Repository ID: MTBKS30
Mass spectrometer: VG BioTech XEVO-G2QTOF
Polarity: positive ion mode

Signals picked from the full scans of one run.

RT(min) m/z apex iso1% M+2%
9.87 184.982 5.5e2 - -
9.87 224.164 3.2e2 - -
9.87 156.989 2.0e2 - -
9.87 153.132 1.6e2 - -
9.88 151.037 2.0e2 - -
9.88 281.247 1.7e2 - -
9.88 148.057 1.6e2 - -
9.88 147.933 1.4e2 - -
9.89 449.107 2.6e2 - -
9.89 130.049 2.5e2 - -
9.90 251.143 2.4e2 - -
9.90 381.077 1.9e2 - -
9.91 283.263 2.2e2 - -
9.91 153.127 1.3e2 - -
9.91 255.236 3.0e2 - -
9.91 223.989 3.0e2 - -
9.91 176.090 2.0e2 - -
9.91 102.032 1.3e2 - -
9.91 449.113 3.0e2 - -
9.91 94.044 2.4e2 - -
9.91 113.015 2.3e2 - -
9.91 131.531 1.2e2 - -
9.92 91.504 3.7e2 - -
9.92 186.989 1.3e2 - -
9.92 281.241 1.1e2 - -
9.93 224.162 3.3e2 - -
9.93 178.990 1.2e2 - -
9.93 113.017 2.7e2 - -
9.93 141.982 2.6e2 - -
9.93 142.121 1.8e2 - -
9.93 251.139 4.6e2 14 -
9.93 111.523 2.5e2 - -
9.93 101.071 1.8e2 - -
9.93 195.990 1.3e2 - -
9.93 297.243 1.2e2 - -
9.94 158.985 1.1e2 - -
9.95 182.962 2.0e2 - -
9.95 284.908 1.5e2 - -
9.95 142.125 1.2e2 - -
9.95 112.518 2.2e2 - -
9.95 281.247 2.3e2 - -
9.95 130.049 2.2e2 - -
9.96 110.019 2.0e2 - -
9.96 156.990 1.8e2 - -
9.96 283.268 1.2e2 - -
9.97 113.017 3.3e2 - -
9.97 449.107 2.6e2 - -
9.97 255.239 1.3e2 - -
9.97 251.143 2.5e2 - -
9.97 648.233 1.9e2 - -
9.97 648.208 2.2e2 - -
9.97 190.957 2.0e2 - -
9.98 381.079 2.0e2 - -
9.98 223.988 1.8e2 - -
9.98 255.227 1.6e2 - -
9.98 139.991 4.3e2 - -
9.98 188.956 2.1e2 - -
9.99 205.195 1.4e2 - -
9.99 145.046 1.4e2 - -
9.99 160.098 1.1e2 - -
9.99 111.521 5.0e2 - -
9.99 131.533 2.1e2 - -
9.99 195.994 1.4e2 - -
9.99 202.183 1.2e2 - -
10.00 90.502 2.6e2 - -
10.00 224.162 2.4e2 - -
10.00 182.962 1.8e2 - -
10.00 128.104 1.7e2 - -
10.00 283.261 3.0e2 - -
10.00 112.516 1.7e2 - -
10.01 657.219 1.2e2 - -
10.01 112.518 3.2e2 - -
10.01 151.038 2.1e2 - -
10.01 73.530 1.1e2 - -
10.01 255.231 2.4e2 - -
10.04 140.999 1.6e2 - -
10.04 141.984 2.2e2 - -
10.04 112.522 1.9e2 - -
10.04 648.217 1.5e2 - -
10.04 147.075 1.1e2 - -
10.05 158.959 2.2e2 - -
10.05 91.507 2.0e2 - -
10.05 130.049 2.1e2 - -
10.05 188.957 1.7e2 - -
10.05 165.982 1.4e2 - -
10.06 85.075 1.6e2 - -
10.06 284.274 1.4e2 - -
10.06 284.905 1.3e2 - -
10.06 178.990 1.2e2 - -
10.07 90.505 5.5e2 - -
10.07 279.158 2.9e2 - -
10.07 142.122 2.1e2 - -
10.07 281.246 2.2e2 - -
10.07 128.107 1.5e2 - -
10.07 186.986 2.4e2 - -
10.08 224.163 3.6e2 - -
10.08 449.098 1.2e2 - -
10.08 141.980 2.0e2 - -
10.08 156.990 1.9e2 - -
10.08 171.148 1.9e2 - -
10.08 182.958 1.4e2 - -
10.09 355.109 1.3e2 - -
10.09 205.085 1.6e2 - -
10.10 140.994 3.1e2 - -
10.10 94.044 3.0e2 - -
10.10 149.930 2.0e2 - -
10.10 279.233 1.5e2 - -
10.10 112.521 2.5e2 - -
10.10 156.988 1.9e2 - -
10.11 110.017 2.1e2 - -
10.11 281.249 1.7e2 - -
10.11 132.529 1.1e2 - -
10.11 148.059 1.9e2 - -
10.11 101.070 1.2e2 - -
10.11 265.156 1.1e2 - -
10.12 449.111 2.7e2 - -
10.12 295.223 1.4e2 - -
10.12 160.983 1.1e2 - -
10.12 251.136 4.7e2 - -
10.12 449.104 3.1e2 - -
10.12 151.034 2.1e2 - -
10.13 158.961 1.8e2 - -
10.13 381.073 1.3e2 - -
10.14 648.215 3.1e2 - -
10.14 283.260 3.7e2 - -
10.14 195.990 1.8e2 - -
10.14 110.021 1.5e2 - -
10.15 284.910 1.3e2 - -
10.15 203.563 1.3e2 - -
10.15 94.547 1.2e2 - -
10.16 148.058 2.4e2 - -
10.16 449.113 1.8e2 - -
10.16 141.985 2.1e2 - -
10.16 176.092 1.9e2 - -
10.16 163.039 3.6e2 - -
10.16 112.518 3.2e2 - -
10.16 130.050 2.6e2 - -
10.16 527.196 1.2e2 - -
10.17 281.248 1.4e2 - -
10.17 186.981 4.1e2 - -
10.17 381.081 2.1e2 - -
10.17 163.032 1.3e2 - -
10.18 267.268 1.4e2 - -
10.18 147.930 1.3e2 - -
10.18 321.213 1.3e2 - -
10.19 297.238 1.6e2 - -
10.21 649.215 1.2e2 - -
10.22 284.906 1.7e2 - -
10.22 185.985 1.6e2 - -
10.22 163.039 5.1e2 - -
10.22 186.979 3.3e2 - -
10.22 178.992 1.2e2 - -
10.23 223.986 2.9e2 - -
10.23 648.220 2.8e2 - -
10.23 381.074 2.4e2 - -
10.23 141.981 1.9e2 - -
10.23 190.954 1.5e2 - -
10.23 255.229 2.0e2 - -
10.23 156.991 1.8e2 - -
10.23 195.995 1.2e2 - -
10.24 116.070 1.2e2 - -
10.24 251.138 4.6e2 - -
10.24 281.251 1.7e2 - -
10.24 509.188 1.1e2 - -
10.25 132.531 1.5e2 - -
10.26 223.982 1.3e2 - -
10.26 174.955 1.3e2 - -
10.26 140.995 1.9e2 - -
10.26 223.993 1.7e2 - -
10.26 195.992 1.2e2 - -
10.26 149.928 1.6e2 - -
10.27 283.256 3.4e2 - -
10.27 648.200 1.8e2 - -
10.27 265.161 1.5e2 - -
10.27 190.958 1.4e2 - -
10.27 255.237 1.4e2 - -
10.27 701.279 1.1e2 - -
10.27 283.266 4.9e2 - -
10.27 141.985 2.8e2 - -
10.28 449.096 1.7e2 - -
10.28 148.061 2.8e2 - -
10.28 328.321 1.3e2 - -
10.28 153.126 1.3e2 - -
10.29 251.133 2.3e2 - -
10.29 355.100 1.2e2 - -
10.29 101.070 1.2e2 - -
10.29 223.987 2.6e2 - -
10.29 188.961 1.3e2 - -
10.30 279.233 1.4e2 - -
10.30 250.133 1.2e2 - -
10.30 648.216 2.6e2 - -
10.30 186.978 2.4e2 - -
10.30 158.959 1.2e2 - -
10.31 279.228 2.0e2 - -
10.31 148.057 1.3e2 - -
10.31 131.532 2.5e2 - -
10.32 94.045 2.2e2 - -
10.32 149.931 1.4e2 - -
10.32 188.953 1.3e2 - -
10.32 450.116 1.2e2 - -
10.32 114.017 2.3e2 - -
10.32 381.082 2.1e2 - -
10.32 188.957 1.8e2 - -
10.32 339.155 1.1e2 - -
10.32 186.981 3.8e2 14 -
10.33 176.092 2.8e2 - -
10.34 286.913 1.4e2 - -
10.34 91.499 1.4e2 - -
10.34 163.037 4.0e2 - -
10.34 151.034 2.3e2 - -
10.34 115.962 1.6e2 - -
10.34 265.155 1.6e2 - -
10.34 142.127 1.2e2 - -
10.35 224.164 3.4e2 - -
10.35 190.958 1.7e2 - -
10.35 186.984 3.1e2 - -
10.35 648.213 2.8e2 - -
10.35 267.266 1.5e2 - -
10.36 163.040 3.7e2 - -
10.36 182.962 2.1e2 - -
10.36 195.992 1.3e2 - -
10.36 284.910 2.3e2 - -
10.36 284.265 1.7e2 - -
10.36 255.229 1.4e2 - -
10.36 224.989 1.2e2 - -
10.39 94.045 4.5e2 - -
10.39 110.020 2.5e2 - -
10.39 128.106 2.4e2 - -
10.39 176.095 1.8e2 - -
10.39 223.989 3.1e2 - -
10.39 101.071 1.6e2 - -
10.40 114.017 1.6e2 - -
10.40 142.987 1.2e2 - -
10.40 186.977 2.1e2 - -
10.40 141.985 2.1e2 - -
10.40 147.077 1.5e2 - -
10.40 546.396 1.3e2 - -
10.41 251.142 4.4e2 - -
10.41 160.096 3.3e2 - -
10.41 128.103 1.8e2 - -
10.41 186.988 1.8e2 - -
10.41 202.181 1.1e2 - -
10.41 128.111 1.4e2 - -
10.41 465.166 1.2e2 - -
10.42 139.993 2.7e2 - -
10.42 113.020 1.6e2 - -
10.42 185.985 1.4e2 - -
10.42 156.989 1.4e2 - -
10.42 450.105 1.2e2 - -
10.43 138.054 1.1e2 - -
10.43 94.045 2.5e2 - -
10.43 140.993 2.4e2 - -
10.44 148.060 2.9e2 - -
10.44 131.533 2.2e2 - -
10.44 156.993 2.0e2 - -
10.44 301.219 2.4e2 - -
10.45 173.131 3.4e2 - -
10.45 648.204 2.5e2 - -
10.45 91.499 1.4e2 - -
10.45 297.238 1.3e2 - -
10.45 114.016 1.2e2 - -
10.45 149.927 1.1e2 - -
10.45 301.211 2.7e2 - -
10.45 110.018 1.9e2 - -
10.45 101.069 1.5e2 - -
10.45 284.909 1.4e2 - -
10.46 449.109 3.6e2 - -
10.46 281.247 2.6e2 - -
10.46 279.231 1.5e2 - -
10.47 112.519 3.6e2 - -
10.47 648.213 3.4e2 24 -
10.47 163.038 4.2e2 - -
10.47 140.996 2.6e2 - -
10.47 149.023 1.2e2 - -
10.47 639.242 4.1e2 42 -
10.47 174.954 1.5e2 - -
10.47 355.099 1.2e2 - -
10.47 449.121 1.1e2 - -
10.48 223.990 3.1e2 - -
10.48 255.213 2.6e2 - -
10.49 301.214 2.3e2 - -
10.49 195.991 1.2e2 - -
10.49 114.016 1.1e2 - -
10.49 255.232 1.6e2 - -
10.49 186.974 1.2e2 - -
10.49 284.265 2.7e2 - -
10.50 113.016 3.2e2 - -
10.51 91.503 3.1e2 - -
10.51 648.196 2.1e2 - -
10.51 255.214 2.0e2 - -
10.51 640.257 1.9e2 - -
10.51 450.117 1.2e2 - -
10.51 267.268 2.9e2 - -
10.51 284.912 2.1e2 - -
10.51 153.956 1.1e2 - -
10.52 156.988 1.8e2 - -
10.52 283.262 5.5e2 - -
10.53 313.902 1.2e2 - -
10.53 186.981 4.4e2 - -
10.53 648.216 2.9e2 - -
10.53 449.102 2.1e2 - -
10.53 178.990 1.8e2 - -
10.54 188.958 1.6e2 - -
10.54 153.125 1.2e2 - -
10.56 110.020 1.6e2 - -
10.56 355.097 1.3e2 - -
10.56 251.138 1.3e2 - -
10.57 131.532 2.9e2 - -
10.57 94.045 1.4e2 - -
10.57 147.931 1.4e2 - -
10.57 283.258 3.2e2 - -
10.57 163.037 3.9e2 - -
10.58 283.263 5.5e2 - -
10.58 279.234 1.9e2 - -
10.58 149.930 1.5e2 - -
10.58 148.058 1.3e2 - -
10.58 111.117 2.0e2 - -
10.58 156.990 2.0e2 - -
10.58 158.959 1.6e2 - -
10.59 163.040 4.1e2 - -
10.59 623.254 2.7e2 - -
10.59 182.962 2.4e2 - -
10.59 284.265 1.6e2 - -
10.60 224.161 1.8e2 - -
10.60 176.093 1.4e2 - -
10.60 223.989 4.1e2 - -
10.60 186.979 3.0e2 - -
10.60 171.147 1.1e2 - -
10.61 149.927 1.6e2 - -
10.61 160.094 1.3e2 - -
10.61 163.035 2.2e2 - -
10.61 188.958 1.8e2 - -
10.61 224.989 1.3e2 - -
10.61 624.244 1.1e2 - -
10.62 255.230 2.0e2 - -
10.63 178.987 1.5e2 - -
10.63 199.170 1.2e2 - -
10.63 223.986 3.7e2 - -
10.63 110.021 2.4e2 - -
10.63 101.069 1.7e2 - -
10.63 186.986 1.5e2 - -
10.63 623.253 1.4e2 - -
10.63 132.531 1.2e2 - -
10.64 91.503 2.6e2 - -
10.65 224.166 2.6e2 - -
10.65 156.989 1.8e2 - -
10.65 184.980 2.9e2 - -
10.66 267.268 3.0e2 - -
10.67 91.507 1.7e2 - -
10.67 143.959 1.4e2 - -
10.67 160.984 1.1e2 - -
10.68 284.912 2.4e2 - -
10.68 90.511 2.3e2 - -
10.68 91.500 1.7e2 - -
10.68 284.266 1.6e2 - -
10.69 147.930 1.6e2 - -
10.69 251.139 1.2e2 - -
10.69 195.992 2.4e2 - -
10.69 148.061 2.0e2 - -
10.70 182.966 1.3e2 - -
10.70 223.987 2.5e2 - -
10.70 284.906 1.8e2 - -
10.70 114.017 1.4e2 - -
10.71 101.069 1.6e2 - -
10.73 112.518 4.1e2 - -
10.73 110.021 3.1e2 - -
10.73 142.122 3.0e2 - -
10.73 156.990 2.2e2 - -
10.73 109.520 2.0e2 - -
10.73 140.990 2.0e2 - -
10.74 186.982 5.0e2 - -
10.74 113.017 3.2e2 - -
10.74 142.125 1.8e2 - -
10.74 190.954 1.7e2 - -
10.74 354.408 1.2e2 - -
10.74 284.912 2.7e2 - -
10.74 140.994 2.5e2 - -
10.74 147.931 1.6e2 - -
10.75 163.040 1.3e2 - -
10.75 182.961 1.6e2 - -
10.75 256.914 1.5e2 - -
10.75 648.212 1.4e2 - -
10.76 91.503 3.2e2 - -
10.76 131.534 2.9e2 - -
10.76 163.036 1.5e2 - -
10.77 141.982 2.0e2 - -
10.77 648.195 1.3e2 - -
10.77 156.995 1.7e2 - -
10.77 609.257 1.6e2 - -
10.78 153.124 1.4e2 - -
10.79 267.266 3.6e2 - -
10.79 640.432 2.2e2 - -
10.79 684.490 3.1e2 - -
10.79 142.119 1.6e2 - -
10.79 265.255 1.4e2 - -
10.80 684.512 1.6e2 - -
10.80 284.268 1.4e2 - -
10.81 640.444 3.0e2 - -
10.81 677.371 1.7e2 - -
10.81 91.506 1.2e2 - -
